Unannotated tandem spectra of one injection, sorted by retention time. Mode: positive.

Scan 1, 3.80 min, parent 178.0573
mz,intensity
59.0498,5
84.9600,4
105.0335,12
113.0962,4
113.9636,25
141.9583,9
149.0228,100
150.0262,66
151.0276,5
159.9448,6

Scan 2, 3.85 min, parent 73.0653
mz,intensity
55.0549,25
56.0501,12
73.0652,100

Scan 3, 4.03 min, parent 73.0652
mz,intensity
55.0548,29
56.0501,8
56.9654,15
57.0339,6
59.7609,6
60.4385,7
63.0169,6
73.0652,100

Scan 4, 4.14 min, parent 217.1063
mz,intensity
55.0548,10
69.0704,100
83.0495,17
89.0600,17
101.0597,11
111.0440,43
111.1167,65
129.0543,9
155.0696,79
173.0802,76
176.9839,11
183.1012,13
199.0962,11
217.1053,79

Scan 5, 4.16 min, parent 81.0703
mz,intensity
53.0392,7
79.0548,72
81.0702,100

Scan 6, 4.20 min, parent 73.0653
mz,intensity
52.7760,12
55.0548,37
56.0501,18
71.4830,13
73.0653,100

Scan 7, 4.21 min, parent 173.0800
mz,intensity
67.0547,47
81.0702,55
83.0493,19
95.0859,50
109.0647,69
109.1013,56
111.0441,21
127.0752,33
132.0034,11
137.0593,76
137.0955,19
155.0699,60
155.9742,18
173.0787,100

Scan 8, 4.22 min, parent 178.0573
mz,intensity
59.0497,4
84.9601,5
105.0336,15
113.9636,24
133.0076,6
141.9584,8
149.0230,100
150.0263,73
151.0181,4
159.9459,6

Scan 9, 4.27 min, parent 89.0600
mz,intensity
56.9655,18
61.0289,24
72.0449,100
72.0814,11

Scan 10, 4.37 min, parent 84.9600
mz,intensity
56.9655,100
57.0342,8
57.0704,7
67.0548,15
84.9601,16

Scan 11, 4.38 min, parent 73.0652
mz,intensity
52.1010,6
55.0548,34
55.2924,7
55.8365,6
56.0501,15
56.9654,14
61.6028,6
62.2851,6
62.8639,6
63.5011,6
64.9313,5
65.8452,7
71.2612,6
73.0653,100

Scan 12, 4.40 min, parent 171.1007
mz,intensity
69.0704,100
79.0547,40
83.0859,43
93.0701,67
95.0858,39
107.0856,100
109.1013,47
111.0805,49
125.0957,68
135.0436,66
135.1167,52
153.0908,60
153.1268,38
171.0991,71

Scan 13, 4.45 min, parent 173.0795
mz,intensity
67.0547,41
81.0704,46
93.0701,21
95.0856,58
109.0647,53
109.1012,64
111.0441,31
127.0750,31
131.9505,19
132.0033,24
137.0595,73
137.0958,24
155.0701,48
173.0785,100

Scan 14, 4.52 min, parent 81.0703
mz,intensity
53.0393,8
56.9653,9
79.0547,100
81.0703,90

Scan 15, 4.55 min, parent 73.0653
mz,intensity
51.5847,6
55.0153,7
55.0548,36
56.0501,19
56.9655,14
58.5269,7
59.0809,7
69.5272,6
73.0653,100

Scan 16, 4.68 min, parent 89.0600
mz,intensity
56.9655,24
61.0290,21
72.0449,100
72.0813,11
89.0601,6

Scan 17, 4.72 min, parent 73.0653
mz,intensity
55.0548,37
56.0502,8
56.9654,9
60.0280,7
62.7893,7
63.2131,7
64.2143,7
69.1101,7
73.0653,100

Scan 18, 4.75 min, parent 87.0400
mz,intensity
56.9654,100
59.0496,10
60.0813,7
70.0655,46

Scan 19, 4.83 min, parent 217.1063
mz,intensity
55.0549,5
69.0704,100
83.0496,12
89.0599,13
101.0598,9
111.0440,38
111.1169,56
129.0546,5
129.1273,4
155.0696,80
173.0803,65
174.0831,5
176.9837,4
217.1053,63

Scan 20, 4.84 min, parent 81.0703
mz,intensity
56.9652,5
79.0547,82
81.0703,100

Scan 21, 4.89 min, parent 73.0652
mz,intensity
52.3411,7
55.0548,24
56.0501,13
56.2431,9
56.9652,11
60.9452,8
73.0653,100

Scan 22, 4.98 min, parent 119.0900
mz,intensity
72.9376,13
78.9974,22
90.9480,8
91.0545,100
97.0080,10
102.0131,23

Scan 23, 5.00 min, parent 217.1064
mz,intensity
69.0704,100
83.0495,6
89.0601,20
101.0600,12
111.0440,38
111.1170,60
129.0549,6
129.0697,5
129.1274,4
143.0704,4
155.0698,68
173.0804,62
199.0961,6
217.1052,69

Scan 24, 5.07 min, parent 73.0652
mz,intensity
50.2989,7
52.8190,7
55.0547,31
56.0501,11
56.9654,15
57.0341,8
57.2913,7
63.3201,6
73.0652,100

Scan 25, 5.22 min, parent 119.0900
mz,intensity
72.9377,13
78.9975,20
90.9481,8
91.0546,100
92.0578,7
97.0080,14
102.0134,18

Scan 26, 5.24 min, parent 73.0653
mz,intensity
50.9106,7
55.0549,41
56.0501,17
56.9655,28
61.2690,7
69.9902,8
70.7295,7
73.0652,100

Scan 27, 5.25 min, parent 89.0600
mz,intensity
56.9653,22
61.0289,21
72.0449,100
72.0813,25
89.0598,17

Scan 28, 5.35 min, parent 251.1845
mz,intensity
59.0498,29
98.9845,12
120.0574,13
149.0230,100
177.0548,5
214.9180,11
232.9286,14

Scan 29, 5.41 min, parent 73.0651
mz,intensity
55.0549,17
55.7832,9
56.0501,13
56.9656,11
57.6241,7
59.1696,7
60.2650,9
67.6582,8
73.0653,100

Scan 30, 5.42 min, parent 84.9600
mz,intensity
56.9655,100
66.0797,7
67.0170,9
67.0548,12
84.9601,37

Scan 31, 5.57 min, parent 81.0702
mz,intensity
53.0392,8
79.0546,81
81.0702,100

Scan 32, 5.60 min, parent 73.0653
mz,intensity
51.4954,7
55.0550,27
56.0501,9
56.9653,12
57.0340,10
57.7520,6
60.2643,6
62.4659,7
73.0654,100

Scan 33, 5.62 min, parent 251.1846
mz,intensity
59.0498,27
98.9843,10
101.0597,5
120.0570,19
149.0229,100
162.0999,4
177.0546,5
214.9174,5
232.9276,5

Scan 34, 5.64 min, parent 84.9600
mz,intensity
56.9655,100
67.0170,12
67.0547,28
72.9218,6
84.9599,16

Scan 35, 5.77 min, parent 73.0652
mz,intensity
54.9701,6
55.0550,29
55.6884,5
56.0224,6
56.0502,9
56.9655,13
64.6609,5
71.5380,7
73.0653,100

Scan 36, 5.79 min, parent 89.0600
mz,intensity
56.9654,17
61.0290,21
72.0449,100
72.0812,21
89.0600,7

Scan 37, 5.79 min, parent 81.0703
mz,intensity
53.0393,5
79.0546,67
81.0703,100

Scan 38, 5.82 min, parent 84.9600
mz,intensity
56.9655,100
67.0170,13
67.0547,13
70.9299,6
84.9600,31

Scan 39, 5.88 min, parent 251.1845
mz,intensity
59.0499,28
98.9845,8
101.0601,8
120.0567,19
149.0230,100
214.9174,12
232.9275,8

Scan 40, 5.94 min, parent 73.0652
mz,intensity
50.5606,6
55.0549,35
56.0502,10
56.9654,14
62.1543,6
73.0652,100

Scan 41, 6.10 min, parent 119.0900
mz,intensity
72.9376,13
78.9975,18
90.9481,9
91.0545,100
97.0078,16
102.0131,22

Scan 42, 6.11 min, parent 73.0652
mz,intensity
55.0549,21
56.9655,9
60.2641,9
64.3582,7
73.0654,100

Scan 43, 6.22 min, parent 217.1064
mz,intensity
69.0704,100
71.0860,4
83.0495,14
89.0600,17
101.0601,12
111.0443,36
111.1170,60
129.0701,8
129.1274,5
130.9792,4
155.0699,68
173.0804,65
176.9843,8
217.1051,60

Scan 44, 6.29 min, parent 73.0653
mz,intensity
50.6391,7
51.6715,8
55.0549,39
56.0501,18
56.9653,7
58.4409,7
58.8351,8
59.0304,8
59.6440,7
60.8541,7
62.7057,8
63.0114,7
66.1098,8
73.0652,100

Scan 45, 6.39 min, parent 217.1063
mz,intensity
55.0549,9
57.0705,5
69.0704,100
73.0653,9
83.0494,11
89.0601,24
101.0598,10
111.0441,36
111.1168,71
129.0543,5
155.0697,74
173.0803,75
176.9845,14
217.1053,79

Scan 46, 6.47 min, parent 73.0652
mz,intensity
53.2076,8
55.0548,22
56.9654,11
60.2612,7
71.2020,8
73.0653,100

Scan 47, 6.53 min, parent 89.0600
mz,intensity
56.9652,7
61.0289,21
72.0448,100
72.0813,21
89.0597,7

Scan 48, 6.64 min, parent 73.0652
mz,intensity
56.0501,15
64.2621,12
73.0653,100

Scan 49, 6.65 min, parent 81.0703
mz,intensity
53.0392,6
79.0546,68
81.0703,100

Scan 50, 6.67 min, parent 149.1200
mz,intensity
73.0651,70
90.0233,13
98.0402,11
121.0281,100
145.9763,14

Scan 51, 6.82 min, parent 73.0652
mz,intensity
54.2982,6
55.0548,17
56.0501,10
64.5185,7
66.9446,7
69.7460,6
73.0653,100

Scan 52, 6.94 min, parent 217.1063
mz,intensity
55.0548,10
57.0704,6
69.0704,100
83.0494,16
89.0600,19
101.0599,5
111.0440,35
111.1168,76
135.0806,9
153.0908,5
155.0698,71
173.0803,70
176.9839,9
217.1052,79

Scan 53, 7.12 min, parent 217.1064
mz,intensity
55.0548,10
57.0704,9
69.0704,100
83.0496,14
89.0602,19
101.0599,10
111.0441,34
111.1168,64
129.0539,6
155.0698,71
173.0806,68
176.9842,5
199.0963,9
217.1053,76

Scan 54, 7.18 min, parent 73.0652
mz,intensity
50.7754,8
53.8736,9
55.0549,37
56.0502,14
63.7157,7
73.0652,100

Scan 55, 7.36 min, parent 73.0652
mz,intensity
50.6401,9
55.0549,22
56.0502,18
60.4176,8
73.0653,100

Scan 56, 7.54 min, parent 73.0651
mz,intensity
53.4138,10
55.0549,17
55.5522,9
56.0501,18
59.1814,8
67.4754,8
67.9673,9
68.6342,8
70.0780,8
73.0653,100

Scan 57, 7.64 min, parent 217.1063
mz,intensity
69.0704,94
83.0494,17
89.0600,20
111.0442,49
111.1168,53
121.1013,12
125.0960,14
135.1161,20
139.0755,14
153.0905,18
155.0698,100
163.1112,14
173.0804,91
217.1053,86

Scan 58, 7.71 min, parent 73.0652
mz,intensity
51.5683,12
51.6709,12
56.0500,18
61.6749,13
73.0653,100

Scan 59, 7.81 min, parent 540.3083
mz,intensity
60.0814,7
127.0323,21
185.0976,100
186.1055,31
219.1015,6
229.0881,5
230.0943,16
236.1220,7

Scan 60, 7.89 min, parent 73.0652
mz,intensity
53.0731,9
55.0549,14
55.6921,9
55.7486,10
56.0502,11
73.0653,100

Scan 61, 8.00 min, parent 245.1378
mz,intensity
79.0548,22
81.0702,31
93.0702,38
95.0857,38
107.0853,29
121.1010,100
135.1165,45
139.1112,45
145.1007,27
163.1112,73
181.1215,47
209.1165,23
227.1261,46
245.1354,50

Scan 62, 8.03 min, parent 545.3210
mz,intensity
135.1169,7
181.0493,18
183.0890,4
196.0968,7
386.2674,30
404.2788,100
405.2804,18
422.2914,7

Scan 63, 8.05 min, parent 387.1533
mz,intensity
147.0804,7
159.1171,6
229.1585,9
241.1581,6
259.1694,6
269.1913,10
273.1226,53
274.1058,100
275.1119,12
275.1628,12
287.1634,12
287.1988,7
305.1753,5
315.1944,8

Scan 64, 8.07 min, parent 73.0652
mz,intensity
51.5539,6
56.0500,15
57.0704,8
60.2637,8
73.0653,100

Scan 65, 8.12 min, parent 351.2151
mz,intensity
95.0858,16
145.1009,16
163.0749,21
241.1577,54
259.1696,21
269.1541,48
269.1897,31
286.1880,16
287.1640,100
287.1996,25
303.1947,21
315.1949,36
333.2052,36
351.2139,54

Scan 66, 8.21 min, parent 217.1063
mz,intensity
55.0549,11
69.0704,65
83.0496,16
88.1124,16
89.0600,13
95.0858,19
109.1014,13
111.0441,45
111.1167,39
137.0957,18
155.0698,100
173.0804,83
198.1846,25
217.1047,82

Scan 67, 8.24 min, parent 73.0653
mz,intensity
54.9706,10
55.0549,12
56.0498,14
73.0653,100

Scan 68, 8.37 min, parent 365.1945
mz,intensity
107.0856,41
145.0644,41
255.1732,30
267.1731,78
273.1843,35
283.1679,64
285.1844,100
289.1787,30
301.1777,62
319.1859,29
329.1738,35
331.1877,37
347.1819,28
365.1922,62

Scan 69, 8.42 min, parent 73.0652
mz,intensity
50.6408,11
50.7329,13
52.0795,13
56.0502,17
60.3228,11
64.7876,12
70.8918,14
73.0653,100

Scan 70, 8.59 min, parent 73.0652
mz,intensity
53.7562,10
54.5029,11
56.0501,15
62.6770,12
69.5657,10
73.0653,100

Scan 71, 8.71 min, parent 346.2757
mz,intensity
75.0266,100
93.0369,34
117.0730,22
201.0907,10
230.2100,4
242.2297,4
283.1682,9
286.2190,44
287.2217,6
301.1792,14
304.2294,63
305.2315,10
329.1732,49

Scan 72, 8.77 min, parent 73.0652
mz,intensity
53.4179,12
55.0549,13
56.0501,17
59.9323,9
60.0126,10
60.2637,10
73.0653,100

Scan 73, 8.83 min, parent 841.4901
mz,intensity
70.0656,14
169.1330,41
171.1486,5
191.1174,9
197.1279,45
239.1131,7
257.1235,7
270.1438,7
282.1801,100
283.1830,6
301.1642,8
302.1481,7
355.1955,9
395.2645,8

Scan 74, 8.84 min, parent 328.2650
mz,intensity
75.0265,100
93.0368,32
98.9843,38
117.0729,17
223.1117,6
251.1782,16
269.1885,32
281.1522,10
282.1567,8
286.2184,13
299.1631,13
300.1660,9
304.2288,17
311.1988,17

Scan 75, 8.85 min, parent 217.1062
mz,intensity
55.0548,12
69.0704,65
83.0495,29
83.0858,12
97.1014,51
107.0857,27
111.0439,68
111.1166,38
125.0959,57
135.0803,10
155.0695,88
173.0804,100
189.1271,11
217.1050,96

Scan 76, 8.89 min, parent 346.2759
mz,intensity
75.0266,100
93.0369,33
117.0730,25
165.0543,7
209.0439,59
230.2113,4
242.2291,5
286.2188,40
287.2215,7
304.2292,65
305.2310,11
329.1729,4

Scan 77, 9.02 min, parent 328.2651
mz,intensity
75.0265,100
93.0369,31
98.9844,50
117.0730,19
201.0904,5
269.1887,5
283.1693,7
286.2191,12
304.2293,15

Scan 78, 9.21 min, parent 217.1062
mz,intensity
55.0549,9
69.0704,79
69.9364,5
72.9653,5
83.0495,20
83.0856,6
89.0599,10
101.0599,9
107.0857,6
111.0441,43
111.1168,44
155.0697,100
173.0802,91
217.1051,63

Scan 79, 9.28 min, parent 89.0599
mz,intensity
58.9931,6
72.0448,100
84.9635,6

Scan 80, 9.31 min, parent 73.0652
mz,intensity
50.6401,10
56.0501,15
73.0654,100

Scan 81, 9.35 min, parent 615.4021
mz,intensity
53.9246,4
133.1009,7
187.1112,71
211.1489,6
247.2531,5
253.1953,26
269.1900,9
299.1070,7
315.1937,100
339.2841,7
467.0276,6
547.4251,7
583.1443,7

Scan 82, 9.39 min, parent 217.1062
mz,intensity
55.0547,5
69.0704,51
83.0495,11
89.0602,9
101.0599,8
111.0440,47
111.1171,37
155.0699,100
173.0802,88
183.8319,4
217.1050,93

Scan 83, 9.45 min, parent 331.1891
mz,intensity
75.0264,22
77.0232,25
81.0703,24
91.0543,56
95.0858,35
98.9844,54
149.0234,31
193.1224,26
203.1057,100
241.1953,30
267.1740,35
269.1898,22
285.1841,56
331.1873,56

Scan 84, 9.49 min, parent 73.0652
mz,intensity
56.8082,16
68.7023,19
69.2310,19
71.2122,19
73.0652,100

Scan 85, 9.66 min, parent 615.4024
mz,intensity
175.2099,4
187.1115,95
301.1411,9
301.2145,33
302.2187,5
304.6827,5
315.1938,100
316.1989,23
435.8129,4

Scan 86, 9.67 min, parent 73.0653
mz,intensity
56.0500,13
63.6891,12
73.0651,100

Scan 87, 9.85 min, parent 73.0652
mz,intensity
52.1752,12
53.4136,11
56.0501,15
60.5059,10
62.2607,11
73.0654,100

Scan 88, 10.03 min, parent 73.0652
mz,intensity
57.3753,14
63.9025,14
68.1810,15
73.0652,100

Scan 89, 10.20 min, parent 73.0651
mz,intensity
54.3295,15
56.0502,20
56.6166,15
58.1282,14
60.6162,18
63.3770,15
63.8660,17
68.6255,17
73.0652,100

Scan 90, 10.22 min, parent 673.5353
mz,intensity
75.0265,100
93.0369,27
117.0730,43
286.2186,19
304.2291,28
328.2659,12

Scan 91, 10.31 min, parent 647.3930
mz,intensity
187.1114,96
251.1789,6
262.7473,6
269.1888,21
297.1849,6
301.1396,43
302.1441,8
315.1936,100
319.2240,24
329.2088,10
368.2586,23
381.7581,6
470.5723,7
643.9617,7

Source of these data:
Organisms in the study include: Bacteria, Fungi
Acquired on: Q Exactive Plus
Study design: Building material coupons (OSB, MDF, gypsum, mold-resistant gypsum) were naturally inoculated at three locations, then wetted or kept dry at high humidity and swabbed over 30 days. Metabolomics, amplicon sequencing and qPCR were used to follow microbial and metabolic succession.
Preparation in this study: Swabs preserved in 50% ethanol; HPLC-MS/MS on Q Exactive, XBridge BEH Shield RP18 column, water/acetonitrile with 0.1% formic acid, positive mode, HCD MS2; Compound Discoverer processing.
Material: building material coupon swab
Setting: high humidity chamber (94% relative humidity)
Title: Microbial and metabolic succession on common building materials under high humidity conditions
